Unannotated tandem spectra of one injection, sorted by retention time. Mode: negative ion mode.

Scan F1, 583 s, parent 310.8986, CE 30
m/z 292.8908[28];274.8812[999];232.9260[49]

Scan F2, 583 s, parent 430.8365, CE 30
m/z 412.8227[470];394.8475[976];368.8364[999];339.9250[320];59.0122[178]

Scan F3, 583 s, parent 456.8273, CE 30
m/z 438.8278[408];420.8833[400];420.8703[599];420.8372[999];420.8128[200];412.8723[396];402.8415[586];384.8273[573];376.8378[756];61.9892[307];59.0158[150];42.9991[128]

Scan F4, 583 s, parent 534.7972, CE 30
m/z 516.8203[999];516.7923[666];498.8359[327];498.7983[981];498.7811[327];480.8370[642];410.7878[594];42.0037[190]

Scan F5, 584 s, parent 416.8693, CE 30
m/z 398.8586[999];380.8624[150];380.8465[553];380.8101[225];362.8666[293];354.8744[217];354.8445[217];335.0460[282];317.8870[412];316.8820[274];316.8521[274];274.8773[255];256.9119[247];78.9602[34];59.0191[59];59.0154[129];42.9999[289]

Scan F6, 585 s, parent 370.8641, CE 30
m/z 352.8583[999];334.8501[34];292.8939[136];288.9020[36];288.8737[24];274.8829[400];274.8510[31];248.9766[59];246.9395[22];196.9104[26];196.8967[26];194.9007[52];59.0155[74]

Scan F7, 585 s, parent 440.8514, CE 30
m/z 422.8858[151];422.8640[259];422.8454[43];422.8294[65];404.8485[87];386.8373[21];362.8809[41];340.9040[58];340.8632[147];267.1393[468];266.1551[85];266.1459[114];265.1467[999];96.9601[21]

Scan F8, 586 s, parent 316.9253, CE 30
m/z 298.9253[114];280.9174[553];280.8951[332];280.8527[111];236.8627[203];194.9097[415];194.8970[322];116.9290[999];80.9656[178];78.9591[59];61.9909[78]

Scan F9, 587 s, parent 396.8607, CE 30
m/z 378.9089[146];378.8455[512];360.8173[999];318.8832[402];316.8629[468];274.8785[187];232.9177[745];60.9959[29];59.0126[317];42.9990[160]

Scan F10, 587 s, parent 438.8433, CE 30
m/z 265.1478[999]

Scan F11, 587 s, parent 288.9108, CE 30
m/z 244.9128[38];238.8790[32];234.9212[262];232.9248[999];216.9134[90];214.9156[204];188.9343[27];182.9219[31];174.8877[31];154.9474[38];114.9323[26];89.0228[24]

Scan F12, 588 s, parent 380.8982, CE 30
m/z 362.9348[449];362.9021[112];362.8834[421];362.8566[393];344.9006[273];318.9193[105];318.8868[999];314.8724[105];299.9729[102];296.8676[101];280.9080[395];59.0173[57];42.9996[87]

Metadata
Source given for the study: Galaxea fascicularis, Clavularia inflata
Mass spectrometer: ABI Sciex 6600 TripleTOF
Study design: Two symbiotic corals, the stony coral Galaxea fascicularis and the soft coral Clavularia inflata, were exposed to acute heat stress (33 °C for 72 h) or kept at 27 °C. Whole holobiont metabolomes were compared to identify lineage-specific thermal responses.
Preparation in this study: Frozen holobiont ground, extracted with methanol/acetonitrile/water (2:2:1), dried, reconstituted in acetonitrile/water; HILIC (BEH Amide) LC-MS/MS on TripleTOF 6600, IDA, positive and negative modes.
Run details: material: whole coral holobiont; treatment: heat stress (33 °C); time: 72 h; method: HILIC, negative mode
Title: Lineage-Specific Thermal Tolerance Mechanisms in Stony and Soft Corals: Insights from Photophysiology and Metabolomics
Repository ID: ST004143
